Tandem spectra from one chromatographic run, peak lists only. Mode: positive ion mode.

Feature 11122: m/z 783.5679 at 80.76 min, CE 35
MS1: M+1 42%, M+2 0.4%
HIGH [>30%]: 766.345, 765.526, 764.333, 747.420, 742.552, 737.865, 729.673, 723.719, 709.844, 673.179, 668.405, 623.013, 601.632, 504.323, 503.519, 453.411, 358.306 | MID [5-30%]: 750.287, 738.739, 736.238, 722.657, 707.868, 694.341, 680.525, 645.135, 624.623, 609.184, 604.233, 599.200, 426.242, 418.283, 362.020

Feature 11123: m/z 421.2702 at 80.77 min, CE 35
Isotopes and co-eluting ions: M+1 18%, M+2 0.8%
HIGH [>30%]: 404.302, 403.286, 386.351, 385.303 | MID [5-30%]: 326.311 | LOW [<5%]: 393.359, 375.359, 260.246, 209.997, 143.944

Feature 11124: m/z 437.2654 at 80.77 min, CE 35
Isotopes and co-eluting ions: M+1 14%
HIGH [>30%]: 405.368, 391.392 | MID [5-30%]: 419.298, 418.463, 308.223, 239.179, 160.999, 143.988 | LOW [<5%]: 420.349, 402.287, 401.320, 388.366, 387.364, 209.140

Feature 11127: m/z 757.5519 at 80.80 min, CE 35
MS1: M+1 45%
HIGH [>30%]: 739.670, 738.624, 732.384, 725.270, 714.968, 588.302, 501.603, 498.319, 497.502, 479.576 | MID [5-30%]: 743.273, 712.477, 699.500, 697.843, 692.524, 682.651, 681.225, 644.740, 628.450, 625.079, 621.075, 582.641, 573.225, 545.720, 526.275, 519.466, 503.435, 500.496, 483.508, 481.756, 465.262, 461.195, 455.441, 453.134, 411.336, 281.130

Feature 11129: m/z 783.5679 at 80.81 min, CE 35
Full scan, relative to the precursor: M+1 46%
HIGH [>30%]: 773.756, 761.501, 760.275, 747.247, 720.973, 581.488, 560.225, 555.383, 521.677, 515.362, 505.429, 503.734, 329.270 | MID [5-30%]: 775.069, 767.015, 763.471, 737.224, 723.468, 706.422, 660.450, 651.164, 637.023, 602.492, 577.194, 565.376

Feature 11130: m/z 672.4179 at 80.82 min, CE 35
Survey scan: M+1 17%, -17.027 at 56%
HIGH [>30%]: 654.518, 640.066, 613.467, 574.460, 331.350 | MID [5-30%]: 658.206, 656.709, 655.176, 653.582, 643.191, 637.195, 636.414, 630.222, 626.086, 625.476, 620.649, 619.480, 608.218, 599.015, 597.482, 583.289, 573.672, 506.032, 491.916, 469.541, 414.313, 388.657, 358.296, 346.777, 318.244, 297.312

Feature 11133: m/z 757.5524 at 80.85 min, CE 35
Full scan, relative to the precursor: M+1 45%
HIGH [>30%]: 738.399, 713.511, 501.324, 497.328, 479.469 | MID [5-30%]: 740.664, 739.563, 736.875, 735.428, 728.448, 711.380, 699.205, 698.497, 697.310, 694.597, 693.380, 680.891, 677.971, 671.317, 669.408, 659.712, 617.251, 603.510, 594.161, 586.831, 583.617, 569.180, 568.353, 541.574, 500.411, 456.128, 415.232, 392.364, 359.340, 322.253, 279.126

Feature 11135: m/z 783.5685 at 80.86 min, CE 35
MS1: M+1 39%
HIGH [>30%]: 765.384, 764.651, 752.353, 747.078, 721.485, 685.514, 469.072 | MID [5-30%]: 771.372, 768.256, 733.815, 732.327, 719.519, 710.897, 709.413, 654.109, 639.563, 625.881, 585.705, 574.540, 567.309, 535.638, 519.216, 467.132, 384.461, 383.131, 333.268

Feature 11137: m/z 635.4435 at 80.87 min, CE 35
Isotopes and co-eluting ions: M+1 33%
HIGH [>30%]: 617.400, 585.474 | MID [5-30%]: 603.385, 409.403

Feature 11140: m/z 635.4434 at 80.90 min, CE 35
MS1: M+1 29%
HIGH [>30%]: 617.389, 585.441 | MID [5-30%]: 603.264, 409.399

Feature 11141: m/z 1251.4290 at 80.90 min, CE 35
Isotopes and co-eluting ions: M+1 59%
HIGH [>30%]: 1233.755, 1215.495, 1113.773, 1112.775, 1068.858, 1055.606 | MID [5-30%]: 988.513, 931.351, 589.810

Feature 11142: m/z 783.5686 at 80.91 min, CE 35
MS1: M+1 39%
HIGH [>30%]: 766.060, 758.599, 752.520, 744.965, 732.153, 613.257, 503.439 | MID [5-30%]: 766.706, 748.765, 738.929, 729.708, 702.465, 695.464, 691.909, 665.424, 655.430, 647.875, 524.108, 521.030, 520.277, 504.389, 455.369

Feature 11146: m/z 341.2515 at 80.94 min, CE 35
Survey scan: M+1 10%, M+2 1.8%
HIGH [>30%]: 323.283 | LOW [<5%]: 247.311, 135.118, 121.020

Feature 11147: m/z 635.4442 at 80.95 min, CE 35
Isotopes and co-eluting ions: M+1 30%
HIGH [>30%]: 617.395 | MID [5-30%]: 603.406, 585.448, 409.393

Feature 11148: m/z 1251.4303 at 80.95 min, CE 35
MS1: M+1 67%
HIGH [>30%]: 1233.334, 1222.066, 1210.605, 1197.353, 1131.020, 1113.216, 1103.302, 1089.349, 826.902, 791.362, 671.410, 640.270, 437.472

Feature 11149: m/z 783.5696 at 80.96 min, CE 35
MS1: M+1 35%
HIGH [>30%]: 775.025, 766.528, 758.484, 724.060, 701.774, 664.500, 623.450, 562.524, 546.843, 521.488, 501.329, 359.367 | MID [5-30%]: 776.156, 748.447, 663.202, 637.235, 586.268, 425.388, 332.350, 236.156

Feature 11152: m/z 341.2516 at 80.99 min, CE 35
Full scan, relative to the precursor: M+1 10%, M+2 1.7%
HIGH [>30%]: 323.239 | MID [5-30%]: 247.306 | LOW [<5%]: 121.013

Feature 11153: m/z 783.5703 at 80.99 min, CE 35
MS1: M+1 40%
HIGH [>30%]: 767.674, 766.472, 765.442, 751.566, 746.545, 735.779, 730.724, 671.166, 638.518, 624.272, 621.916, 619.603, 607.383, 543.476, 539.444, 521.512, 520.555, 506.653, 504.363, 503.417, 502.302, 477.313, 466.301, 422.412, 375.057, 329.173, 310.208 | MID [5-30%]: 682.211, 542.367, 412.253

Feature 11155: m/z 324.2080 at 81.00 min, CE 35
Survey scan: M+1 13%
HIGH [>30%]: 268.140 | LOW [<5%]: 212.103

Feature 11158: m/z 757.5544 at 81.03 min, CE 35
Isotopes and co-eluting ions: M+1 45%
HIGH [>30%]: 739.671, 501.390, 497.494 | MID [5-30%]: 748.497, 743.417, 740.550, 727.370, 721.493, 716.129, 715.146, 713.803, 711.387, 698.367, 683.698, 659.727, 641.456, 629.464, 627.750, 626.255, 609.447, 599.617, 596.242, 578.991, 567.505, 565.430, 560.421, 528.925, 519.456, 515.518, 502.186, 479.360, 458.541, 433.027, 339.191, 281.079, 265.071

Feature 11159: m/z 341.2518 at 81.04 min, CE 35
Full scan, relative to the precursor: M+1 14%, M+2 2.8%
HIGH [>30%]: 323.280 | LOW [<5%]: 305.323, 247.312, 135.059

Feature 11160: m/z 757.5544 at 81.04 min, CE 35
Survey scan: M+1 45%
HIGH [>30%]: 750.006, 741.648, 723.777, 705.485, 657.718, 639.497, 613.501, 581.646, 574.370, 563.226, 524.483, 517.055, 508.658, 498.312, 395.225 | MID [5-30%]: 721.980, 685.460, 665.220, 601.896, 597.517, 587.348, 542.375, 529.250, 519.797, 513.101, 499.217, 480.871, 467.272, 317.323, 282.201

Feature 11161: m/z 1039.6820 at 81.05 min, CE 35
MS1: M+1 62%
HIGH [>30%]: 520.335, 502.524 | MID [5-30%]: 703.347, 534.411

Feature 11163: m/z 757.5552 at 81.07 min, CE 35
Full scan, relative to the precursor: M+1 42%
HIGH [>30%]: 502.671, 501.492, 497.436, 479.461 | MID [5-30%]: 740.626, 739.722, 736.119, 735.336, 713.882, 709.367, 697.444, 696.215, 685.984, 684.184, 683.457, 627.415, 617.674, 613.828, 603.810, 573.391, 560.070, 553.499, 549.948, 541.692, 520.981, 498.539, 433.322, 415.378, 393.273, 383.245, 375.282, 361.352, 355.151, 318.163, 314.928, 281.186

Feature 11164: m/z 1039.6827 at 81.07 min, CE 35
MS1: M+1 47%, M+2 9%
HIGH [>30%]: 520.346, 502.509 | MID [5-30%]: 703.390 | LOW [<5%]: 534.378

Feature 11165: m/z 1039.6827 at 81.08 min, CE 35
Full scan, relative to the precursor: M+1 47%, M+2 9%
HIGH [>30%]: 520.337, 502.436 | MID [5-30%]: 704.298, 703.244, 534.360, 521.338, 503.483

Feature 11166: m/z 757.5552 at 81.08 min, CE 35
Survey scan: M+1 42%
HIGH [>30%]: 741.545, 502.449, 501.524 | MID [5-30%]: 742.437, 667.920, 661.528, 658.626, 630.876, 629.908, 629.064, 586.987, 559.887, 548.984, 543.065, 542.381, 521.200, 520.243, 517.184, 503.442, 498.470, 482.352, 481.455, 465.189, 375.362, 361.214, 360.401, 312.079, 282.037

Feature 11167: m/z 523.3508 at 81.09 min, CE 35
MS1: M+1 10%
HIGH [>30%]: 505.468, 186.107, 185.063, 184.015 | MID [5-30%]: 504.548, 187.060

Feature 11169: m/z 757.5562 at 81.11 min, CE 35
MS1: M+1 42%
HIGH [>30%]: 501.417, 497.467, 479.354 | MID [5-30%]: 742.639, 740.589, 739.578, 728.233, 726.928, 726.258, 723.265, 715.170, 713.846, 711.718, 687.628, 629.588, 628.607, 622.241, 573.609, 563.451, 520.247, 519.550, 518.896, 517.175, 502.753, 502.113, 498.475, 485.291, 428.853, 413.410, 412.421, 404.350, 366.337, 351.158, 324.959, 282.687, 281.195

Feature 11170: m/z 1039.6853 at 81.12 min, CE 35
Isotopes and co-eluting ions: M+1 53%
HIGH [>30%]: 520.375, 502.456 | MID [5-30%]: 703.386, 534.491

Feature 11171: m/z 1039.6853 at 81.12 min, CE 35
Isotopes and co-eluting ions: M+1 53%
HIGH [>30%]: 520.330, 502.412 | MID [5-30%]: 703.378, 534.478, 521.438, 503.512

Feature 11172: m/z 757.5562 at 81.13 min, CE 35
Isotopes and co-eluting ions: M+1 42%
HIGH [>30%]: 743.448, 741.256, 740.613, 729.388, 724.549, 716.279, 715.287, 712.978, 698.984, 672.667, 612.498, 611.721, 587.455, 545.514, 541.814, 540.222, 520.023, 501.412, 498.440, 465.370, 419.248, 348.243 | MID [5-30%]: 687.629, 683.481, 481.519, 468.686, 452.554, 264.938

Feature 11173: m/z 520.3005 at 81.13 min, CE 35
HIGH [>30%]: 502.427, 183.987

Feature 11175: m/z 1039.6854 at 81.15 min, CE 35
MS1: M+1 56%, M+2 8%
HIGH [>30%]: 520.322, 502.460 | MID [5-30%]: 703.420, 534.425, 521.323, 503.582 | LOW [<5%]: 704.463

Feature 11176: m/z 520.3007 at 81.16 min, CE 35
HIGH [>30%]: 502.446, 183.978

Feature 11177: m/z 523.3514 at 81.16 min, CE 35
HIGH [>30%]: 505.452, 504.390, 186.006, 185.077, 183.954 | MID [5-30%]: 503.209, 187.135 | LOW [<5%]: 213.196

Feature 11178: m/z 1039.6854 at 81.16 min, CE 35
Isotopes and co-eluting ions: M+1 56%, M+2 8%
HIGH [>30%]: 521.374, 520.361, 503.497, 502.466 | MID [5-30%]: 981.555, 704.460, 703.541, 535.453, 534.223, 522.276, 504.495 | LOW [<5%]: 705.252, 645.468

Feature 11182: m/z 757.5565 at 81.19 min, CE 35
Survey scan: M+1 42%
HIGH [>30%]: 739.075, 667.678, 519.369, 501.554, 497.484 | MID [5-30%]: 740.568, 721.120, 720.353, 715.421, 714.760, 687.809, 684.185, 679.451, 661.928, 659.738, 655.564, 637.601, 628.088, 627.421, 615.196, 596.805, 573.707, 565.957, 556.348, 539.406, 532.064, 515.190, 496.350, 456.715, 440.301, 419.475, 404.298, 355.184, 318.173, 288.792, 272.904

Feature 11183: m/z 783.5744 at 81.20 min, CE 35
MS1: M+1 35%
HIGH [>30%]: 765.545, 739.355, 707.585, 633.528, 527.234, 503.373 | MID [5-30%]: 774.245, 764.800, 729.493, 720.965, 704.579, 667.914, 660.313, 658.523, 651.447, 646.358, 615.688, 593.594, 561.938, 530.164, 479.408, 380.085

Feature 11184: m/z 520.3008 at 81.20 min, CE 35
HIGH [>30%]: 502.422, 183.957

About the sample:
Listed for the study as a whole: Petroselinum crispum, blank sample
Instrument: LTQ-FT (Thermo Fisher Scientific)
This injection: tissue: root; organism: Petroselinum crispum; cultivar: Paramount; treatment: cultivation shelf grown, 34S labeled
Data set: LC-MS analysis of parsley
